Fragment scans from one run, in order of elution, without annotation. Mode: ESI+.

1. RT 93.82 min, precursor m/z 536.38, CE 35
<peaks>
mz:160.95 int:7
mz:177.07 int:7
mz:179.19 int:12
mz:184.27 int:8
mz:194.23 int:10
mz:224.91 int:10
mz:238.19 int:12
mz:254.04 int:11
mz:268.74 int:9
mz:270.70 int:10
mz:280.95 int:11
mz:283.47 int:10
mz:284.35 int:31
mz:286.88 int:15
mz:296.25 int:22
mz:342.41 int:7
mz:343.42 int:14
mz:348.33 int:14
mz:348.98 int:12
mz:356.39 int:14
mz:357.11 int:100
mz:371.11 int:25
mz:420.11 int:10
mz:447.81 int:9
mz:454.95 int:8
mz:459.69 int:8
mz:472.05 int:16
mz:476.55 int:15
mz:478.55 int:12
mz:500.39 int:9
mz:504.30 int:11
mz:504.91 int:8
mz:517.40 int:37
mz:518.45 int:41
mz:519.11 int:67
mz:536.62 int:13
</peaks>

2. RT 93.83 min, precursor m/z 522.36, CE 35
<peaks>
mz:184.02 int:38
mz:504.37 int:100
</peaks>

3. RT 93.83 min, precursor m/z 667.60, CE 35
<peaks>
mz:235.20 int:8
mz:236.99 int:9
mz:251.15 int:9
mz:257.12 int:9
mz:337.35 int:20
mz:363.48 int:24
mz:381.23 int:20
mz:389.25 int:13
mz:397.05 int:11
mz:399.38 int:10
mz:407.28 int:13
mz:409.27 int:9
mz:425.50 int:15
mz:429.26 int:9
mz:439.22 int:11
mz:469.63 int:10
mz:473.14 int:11
mz:487.35 int:8
mz:498.47 int:10
mz:509.32 int:12
mz:551.39 int:8
mz:563.20 int:13
mz:565.50 int:12
mz:582.17 int:8
mz:585.67 int:12
mz:609.35 int:12
mz:611.29 int:9
mz:612.21 int:17
mz:617.89 int:10
mz:620.63 int:24
mz:623.65 int:22
mz:625.77 int:20
mz:631.06 int:21
mz:636.12 int:19
mz:649.59 int:100
mz:650.62 int:51
</peaks>

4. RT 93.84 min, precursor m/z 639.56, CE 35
<peaks>
mz:188.91 int:9
mz:191.08 int:7
mz:205.09 int:12
mz:232.97 int:10
mz:249.18 int:15
mz:265.07 int:8
mz:273.42 int:10
mz:313.46 int:8
mz:323.39 int:8
mz:333.45 int:8
mz:335.39 int:17
mz:341.35 int:12
mz:369.43 int:10
mz:370.66 int:10
mz:371.32 int:28
mz:373.34 int:9
mz:387.14 int:18
mz:389.25 int:100
mz:391.42 int:7
mz:393.47 int:12
mz:399.61 int:9
mz:406.66 int:62
mz:407.29 int:42
mz:435.30 int:8
mz:437.70 int:8
mz:546.74 int:8
mz:549.70 int:10
mz:550.78 int:25
mz:576.16 int:30
mz:579.19 int:14
mz:589.64 int:10
mz:611.34 int:19
mz:621.08 int:35
mz:621.69 int:69
mz:622.42 int:13
mz:627.09 int:25
</peaks>

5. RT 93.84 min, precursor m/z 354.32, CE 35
<peaks>
mz:295.19 int:11
mz:313.15 int:100
mz:319.27 int:4
mz:331.00 int:42
mz:336.24 int:10
mz:337.36 int:4
</peaks>

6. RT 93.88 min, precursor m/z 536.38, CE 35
<peaks>
mz:171.05 int:10
mz:184.87 int:11
mz:194.13 int:6
mz:254.95 int:13
mz:268.97 int:9
mz:270.42 int:18
mz:285.31 int:18
mz:293.45 int:7
mz:299.59 int:13
mz:310.55 int:8
mz:311.34 int:16
mz:321.24 int:13
mz:324.45 int:6
mz:338.94 int:13
mz:357.12 int:16
mz:366.73 int:15
mz:369.00 int:7
mz:371.36 int:10
mz:379.28 int:6
mz:392.27 int:8
mz:406.71 int:10
mz:419.87 int:13
mz:427.27 int:19
mz:430.32 int:8
mz:432.23 int:13
mz:461.16 int:6
mz:462.08 int:13
mz:474.47 int:10
mz:476.16 int:10
mz:477.39 int:9
mz:478.66 int:20
mz:490.69 int:9
mz:501.15 int:22
mz:508.22 int:7
mz:518.35 int:100
mz:519.10 int:30
</peaks>

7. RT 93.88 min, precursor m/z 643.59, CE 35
<peaks>
mz:255.20 int:6
mz:296.92 int:7
mz:308.81 int:5
mz:309.55 int:15
mz:335.44 int:100
mz:336.57 int:24
mz:337.56 int:14
mz:341.31 int:6
mz:349.06 int:8
mz:361.65 int:8
mz:371.14 int:7
mz:392.53 int:13
mz:408.48 int:5
mz:423.79 int:7
mz:435.32 int:12
mz:448.06 int:12
mz:451.09 int:8
mz:471.41 int:8
mz:475.44 int:9
mz:515.57 int:8
mz:527.41 int:11
mz:536.16 int:10
mz:548.77 int:6
mz:557.68 int:7
mz:558.45 int:7
mz:565.04 int:10
mz:569.39 int:8
mz:580.12 int:8
mz:583.54 int:14
mz:585.51 int:17
mz:593.53 int:10
mz:597.24 int:9
mz:599.31 int:12
mz:607.77 int:6
mz:625.22 int:73
mz:626.37 int:21
</peaks>

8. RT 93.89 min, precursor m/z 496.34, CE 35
<peaks>
mz:183.95 int:42
mz:440.10 int:4
mz:478.38 int:100
</peaks>

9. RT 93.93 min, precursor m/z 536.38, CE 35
<peaks>
mz:178.95 int:16
mz:182.71 int:31
mz:193.29 int:64
mz:235.09 int:19
mz:268.11 int:18
mz:270.02 int:37
mz:283.35 int:34
mz:284.45 int:63
mz:285.64 int:19
mz:298.49 int:14
mz:302.32 int:22
mz:309.53 int:28
mz:310.25 int:60
mz:357.04 int:56
mz:358.35 int:18
mz:368.56 int:17
mz:376.21 int:28
mz:378.27 int:16
mz:400.12 int:23
mz:409.71 int:23
mz:427.02 int:69
mz:435.65 int:25
mz:437.46 int:22
mz:446.35 int:18
mz:446.97 int:34
mz:462.37 int:27
mz:473.06 int:18
mz:478.72 int:36
mz:487.05 int:91
mz:489.96 int:36
mz:491.00 int:21
mz:505.40 int:36
mz:517.82 int:30
mz:518.59 int:100
mz:521.22 int:18
mz:536.27 int:35
</peaks>

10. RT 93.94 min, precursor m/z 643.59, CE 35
<peaks>
mz:237.08 int:7
mz:263.30 int:5
mz:307.10 int:5
mz:308.56 int:7
mz:325.23 int:6
mz:332.97 int:7
mz:335.41 int:100
mz:336.42 int:16
mz:349.62 int:4
mz:370.75 int:11
mz:425.26 int:4
mz:460.28 int:10
mz:484.02 int:4
mz:504.62 int:3
mz:509.64 int:7
mz:511.26 int:4
mz:517.05 int:6
mz:540.45 int:7
mz:545.46 int:5
mz:555.64 int:4
mz:558.74 int:15
mz:563.37 int:9
mz:565.36 int:4
mz:569.31 int:5
mz:572.32 int:8
mz:580.41 int:12
mz:583.25 int:4
mz:585.87 int:3
mz:594.38 int:10
mz:597.42 int:4
mz:600.32 int:3
mz:601.93 int:6
mz:607.39 int:10
mz:609.28 int:7
mz:625.24 int:35
mz:626.40 int:9
</peaks>

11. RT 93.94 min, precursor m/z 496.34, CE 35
<peaks>
mz:184.02 int:36
mz:478.36 int:100
</peaks>

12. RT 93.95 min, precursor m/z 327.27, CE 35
<peaks>
mz:156.01 int:3
mz:214.11 int:5
mz:228.20 int:5
mz:249.40 int:3
mz:250.29 int:8
mz:282.28 int:9
mz:292.25 int:5
mz:310.18 int:100
</peaks>

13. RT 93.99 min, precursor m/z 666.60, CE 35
<peaks>
mz:255.02 int:18
mz:276.56 int:38
mz:288.92 int:16
mz:307.44 int:25
mz:311.30 int:28
mz:377.37 int:20
mz:413.25 int:17
mz:419.08 int:16
mz:422.41 int:34
mz:474.13 int:16
mz:486.07 int:25
mz:490.44 int:17
mz:497.61 int:15
mz:504.27 int:19
mz:538.68 int:24
mz:548.10 int:23
mz:551.25 int:15
mz:554.29 int:32
mz:557.76 int:18
mz:560.49 int:16
mz:562.63 int:35
mz:566.54 int:29
mz:581.71 int:18
mz:592.73 int:28
mz:593.35 int:27
mz:602.34 int:39
mz:603.40 int:19
mz:609.57 int:33
mz:610.46 int:69
mz:613.02 int:22
mz:616.65 int:23
mz:630.08 int:37
mz:635.29 int:28
mz:648.38 int:91
mz:649.34 int:100
mz:651.29 int:20
</peaks>

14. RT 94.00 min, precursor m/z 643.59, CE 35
<peaks>
mz:197.85 int:8
mz:266.85 int:8
mz:283.02 int:8
mz:312.26 int:7
mz:334.88 int:18
mz:335.49 int:100
mz:336.53 int:30
mz:337.53 int:11
mz:341.17 int:7
mz:365.44 int:12
mz:371.05 int:14
mz:372.18 int:5
mz:377.30 int:9
mz:391.01 int:13
mz:399.40 int:7
mz:422.36 int:6
mz:468.45 int:20
mz:473.50 int:8
mz:512.38 int:11
mz:523.35 int:9
mz:524.40 int:10
mz:542.32 int:19
mz:550.13 int:7
mz:558.36 int:5
mz:562.19 int:12
mz:566.22 int:5
mz:567.14 int:5
mz:588.74 int:11
mz:594.02 int:8
mz:598.61 int:10
mz:608.42 int:6
mz:622.31 int:5
mz:624.51 int:7
mz:625.29 int:36
mz:626.31 int:17
mz:633.88 int:22
</peaks>

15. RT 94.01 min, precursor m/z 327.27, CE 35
<peaks>
mz:214.02 int:5
mz:228.18 int:3
mz:250.15 int:5
mz:282.19 int:8
mz:292.09 int:4
mz:310.16 int:100
</peaks>

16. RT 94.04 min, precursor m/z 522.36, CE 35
<peaks>
mz:184.05 int:27
mz:185.09 int:6
mz:504.50 int:8
mz:505.39 int:100
</peaks>

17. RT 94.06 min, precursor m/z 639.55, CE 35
<peaks>
mz:190.98 int:6
mz:204.87 int:5
mz:214.94 int:6
mz:275.15 int:3
mz:276.22 int:3
mz:299.09 int:4
mz:313.87 int:3
mz:322.52 int:4
mz:343.24 int:3
mz:347.28 int:5
mz:359.18 int:8
mz:369.27 int:5
mz:371.28 int:12
mz:372.23 int:3
mz:385.18 int:7
mz:387.23 int:11
mz:389.23 int:82
mz:406.43 int:6
mz:407.11 int:32
mz:410.32 int:5
mz:430.24 int:3
mz:443.33 int:3
mz:477.42 int:6
mz:541.48 int:5
mz:544.82 int:9
mz:551.33 int:6
mz:576.14 int:7
mz:592.73 int:5
mz:603.47 int:11
mz:611.51 int:26
mz:616.13 int:8
mz:621.35 int:100
mz:622.04 int:13
mz:623.24 int:4
</peaks>

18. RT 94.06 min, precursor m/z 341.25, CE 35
<peaks>
mz:106.90 int:3
mz:108.96 int:4
mz:120.90 int:4
mz:135.08 int:4
mz:142.93 int:5
mz:149.05 int:3
mz:155.00 int:4
mz:157.04 int:3
mz:158.96 int:5
mz:169.06 int:5
mz:172.99 int:9
mz:210.95 int:3
mz:247.15 int:5
mz:285.15 int:3
mz:295.24 int:4
mz:299.17 int:4
mz:305.20 int:5
mz:313.16 int:3
mz:323.20 int:100
</peaks>

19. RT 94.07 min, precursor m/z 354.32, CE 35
<peaks>
mz:266.93 int:5
mz:295.24 int:7
mz:308.31 int:3
mz:313.15 int:100
mz:319.24 int:5
mz:330.98 int:39
mz:336.24 int:13
mz:337.30 int:8
</peaks>

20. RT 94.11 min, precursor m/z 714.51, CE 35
<peaks>
mz:573.41 int:100
mz:696.21 int:5
</peaks>

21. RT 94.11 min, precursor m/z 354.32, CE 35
<peaks>
mz:295.19 int:8
mz:313.15 int:100
mz:331.06 int:43
mz:336.25 int:10
mz:337.22 int:9
</peaks>

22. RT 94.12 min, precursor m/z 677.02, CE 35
<peaks>
mz:189.20 int:16
mz:222.72 int:19
mz:224.82 int:12
mz:267.01 int:15
mz:276.49 int:12
mz:283.36 int:25
mz:290.70 int:15
mz:323.23 int:12
mz:335.65 int:14
mz:341.10 int:14
mz:351.33 int:15
mz:352.44 int:24
mz:360.28 int:11
mz:369.45 int:16
mz:385.08 int:11
mz:399.27 int:62
mz:403.06 int:63
mz:515.38 int:35
mz:535.38 int:16
mz:540.71 int:13
mz:545.31 int:12
mz:556.17 int:17
mz:577.51 int:16
mz:580.35 int:26
mz:586.51 int:26
mz:593.11 int:21
mz:599.43 int:12
mz:601.81 int:16
mz:602.73 int:12
mz:616.73 int:27
mz:617.45 int:36
mz:631.01 int:34
mz:640.86 int:22
mz:648.90 int:14
mz:658.39 int:100
mz:659.27 int:23
</peaks>

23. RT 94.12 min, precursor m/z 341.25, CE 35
<peaks>
mz:121.02 int:5
mz:123.04 int:3
mz:134.96 int:4
mz:143.01 int:4
mz:158.88 int:4
mz:169.14 int:5
mz:173.00 int:11
mz:182.99 int:4
mz:247.19 int:7
mz:251.19 int:3
mz:305.20 int:8
mz:313.31 int:4
mz:323.21 int:100
mz:324.70 int:5
</peaks>

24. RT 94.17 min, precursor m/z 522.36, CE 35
<peaks>
mz:184.06 int:30
mz:504.36 int:100
</peaks>

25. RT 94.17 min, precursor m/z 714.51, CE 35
<peaks>
mz:573.51 int:100
</peaks>

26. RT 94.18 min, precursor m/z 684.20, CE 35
<peaks>
mz:281.13 int:5
mz:324.89 int:5
mz:341.04 int:48
mz:355.13 int:14
mz:358.57 int:6
mz:429.08 int:100
mz:665.43 int:7
</peaks>

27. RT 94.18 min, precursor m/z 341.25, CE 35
<peaks>
mz:120.88 int:6
mz:134.94 int:6
mz:158.88 int:5
mz:168.92 int:5
mz:172.95 int:10
mz:187.00 int:3
mz:211.11 int:4
mz:247.29 int:7
mz:295.05 int:5
mz:299.46 int:4
mz:305.22 int:4
mz:313.30 int:4
mz:323.29 int:100
mz:325.07 int:5
</peaks>

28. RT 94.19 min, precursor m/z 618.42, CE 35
<peaks>
mz:195.83 int:14
mz:199.21 int:18
mz:209.12 int:14
mz:225.14 int:32
mz:243.27 int:14
mz:259.12 int:22
mz:265.23 int:20
mz:293.20 int:17
mz:307.11 int:16
mz:309.21 int:21
mz:327.28 int:24
mz:331.51 int:25
mz:335.53 int:23
mz:343.32 int:15
mz:365.07 int:19
mz:368.20 int:24
mz:383.01 int:16
mz:383.61 int:18
mz:384.79 int:17
mz:393.36 int:14
mz:414.45 int:19
mz:446.01 int:21
mz:450.49 int:19
mz:457.39 int:17
mz:476.24 int:14
mz:490.30 int:18
mz:523.22 int:20
mz:525.48 int:15
mz:548.92 int:16
mz:554.15 int:22
mz:560.66 int:17
mz:572.06 int:34
mz:581.72 int:23
mz:582.43 int:43
mz:600.20 int:100
mz:601.03 int:41
</peaks>

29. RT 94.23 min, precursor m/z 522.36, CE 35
<peaks>
mz:184.00 int:37
mz:504.38 int:100
</peaks>

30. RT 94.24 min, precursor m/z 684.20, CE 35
<peaks>
mz:267.08 int:4
mz:281.01 int:9
mz:325.01 int:7
mz:341.05 int:71
mz:355.09 int:22
mz:358.73 int:4
mz:428.51 int:15
mz:429.12 int:100
mz:444.95 int:3
mz:625.44 int:7
mz:665.41 int:4
</peaks>

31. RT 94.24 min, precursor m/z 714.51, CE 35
<peaks>
mz:573.51 int:100
mz:677.85 int:3
</peaks>

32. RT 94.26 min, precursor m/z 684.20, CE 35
<peaks>
mz:221.13 int:6
mz:251.07 int:5
mz:266.93 int:5
mz:281.06 int:4
mz:324.95 int:7
mz:326.01 int:4
mz:341.11 int:53
mz:342.05 int:51
mz:355.09 int:24
mz:355.99 int:14
mz:358.48 int:8
mz:359.84 int:4
mz:374.79 int:5
mz:429.00 int:100
mz:430.03 int:92
mz:445.89 int:4
mz:489.91 int:4
mz:568.14 int:3
mz:611.53 int:4
mz:625.48 int:10
mz:638.79 int:4
mz:649.12 int:5
mz:666.45 int:11
mz:667.26 int:12
</peaks>

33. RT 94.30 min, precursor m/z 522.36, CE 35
<peaks>
mz:184.06 int:36
mz:504.40 int:100
</peaks>

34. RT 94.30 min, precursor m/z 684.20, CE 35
<peaks>
mz:266.95 int:3
mz:281.06 int:4
mz:325.04 int:7
mz:341.08 int:51
mz:355.14 int:19
mz:429.04 int:100
mz:625.24 int:4
</peaks>

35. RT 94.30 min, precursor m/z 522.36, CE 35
<peaks>
mz:184.08 int:27
mz:185.02 int:12
mz:185.96 int:7
mz:475.30 int:3
mz:505.58 int:9
mz:506.38 int:100
</peaks>

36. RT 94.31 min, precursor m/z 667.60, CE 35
<peaks>
mz:233.30 int:32
mz:309.45 int:12
mz:313.13 int:24
mz:323.38 int:11
mz:341.07 int:9
mz:343.16 int:12
mz:361.06 int:32
mz:369.43 int:14
mz:372.18 int:16
mz:397.31 int:11
mz:399.04 int:14
mz:406.27 int:13
mz:407.14 int:18
mz:427.33 int:12
mz:429.09 int:40
mz:439.52 int:12
mz:442.92 int:12
mz:463.60 int:20
mz:465.31 int:10
mz:473.27 int:15
mz:498.28 int:20
mz:524.15 int:13
mz:562.09 int:10
mz:579.05 int:25
mz:583.32 int:15
mz:593.18 int:49
mz:605.74 int:11
mz:607.41 int:12
mz:609.81 int:13
mz:611.49 int:13
mz:631.33 int:25
mz:637.32 int:10
mz:639.39 int:18
mz:648.16 int:20
mz:649.52 int:100
mz:667.57 int:28
</peaks>

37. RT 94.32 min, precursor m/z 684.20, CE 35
<peaks>
mz:206.87 int:4
mz:251.02 int:7
mz:324.95 int:6
mz:340.88 int:56
mz:342.08 int:32
mz:355.17 int:23
mz:356.02 int:11
mz:375.15 int:7
mz:429.00 int:80
mz:430.08 int:100
mz:625.54 int:5
mz:635.08 int:3
mz:639.13 int:8
mz:649.37 int:6
mz:666.65 int:10
mz:667.39 int:5
</peaks>

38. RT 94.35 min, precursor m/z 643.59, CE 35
<peaks>
mz:209.08 int:9
mz:229.24 int:6
mz:255.21 int:8
mz:263.07 int:9
mz:306.27 int:7
mz:309.51 int:11
mz:313.25 int:6
mz:321.47 int:5
mz:335.35 int:100
mz:336.34 int:31
mz:337.39 int:7
mz:362.84 int:11
mz:365.90 int:9
mz:369.32 int:12
mz:372.02 int:10
mz:386.69 int:5
mz:409.10 int:8
mz:418.98 int:9
mz:425.31 int:8
mz:446.03 int:22
mz:464.47 int:8
mz:476.37 int:7
mz:496.95 int:7
mz:504.78 int:7
mz:508.39 int:14
mz:522.15 int:9
mz:543.18 int:6
mz:551.32 int:17
mz:577.89 int:15
mz:580.37 int:38
mz:582.42 int:6
mz:597.60 int:10
mz:599.61 int:16
mz:607.40 int:30
mz:625.30 int:80
mz:626.30 int:17
</peaks>

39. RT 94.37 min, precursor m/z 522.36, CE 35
<peaks>
mz:183.93 int:20
mz:184.99 int:10
mz:186.08 int:5
mz:504.37 int:3
mz:506.32 int:100
</peaks>

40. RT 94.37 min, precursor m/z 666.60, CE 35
<peaks>
mz:269.93 int:8
mz:272.49 int:13
mz:277.26 int:38
mz:283.33 int:11
mz:291.08 int:10
mz:296.10 int:7
mz:312.23 int:6
mz:328.89 int:9
mz:336.95 int:7
mz:337.90 int:7
mz:340.32 int:13
mz:343.20 int:6
mz:349.19 int:6
mz:363.09 int:10
mz:379.41 int:7
mz:401.33 int:16
mz:417.00 int:13
mz:419.22 int:9
mz:428.83 int:34
mz:437.47 int:20
mz:439.30 int:14
mz:461.32 int:8
mz:476.64 int:8
mz:479.66 int:19
mz:505.46 int:7
mz:535.09 int:8
mz:539.57 int:6
mz:547.11 int:12
mz:551.25 int:5
mz:560.92 int:5
mz:579.48 int:14
mz:590.85 int:12
mz:593.21 int:7
mz:609.15 int:27
mz:615.37 int:6
mz:649.54 int:100
</peaks>

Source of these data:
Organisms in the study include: Daucus carota, Capsicum annuum, Malus pumila, Brassica oleracea var. italica
MS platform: LTQ-FT (Thermo Fisher Scientific)
Run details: tissue: fruit; organism: Cucurbita maxima; isolate: KDRI2022_SE62_KP014
Project: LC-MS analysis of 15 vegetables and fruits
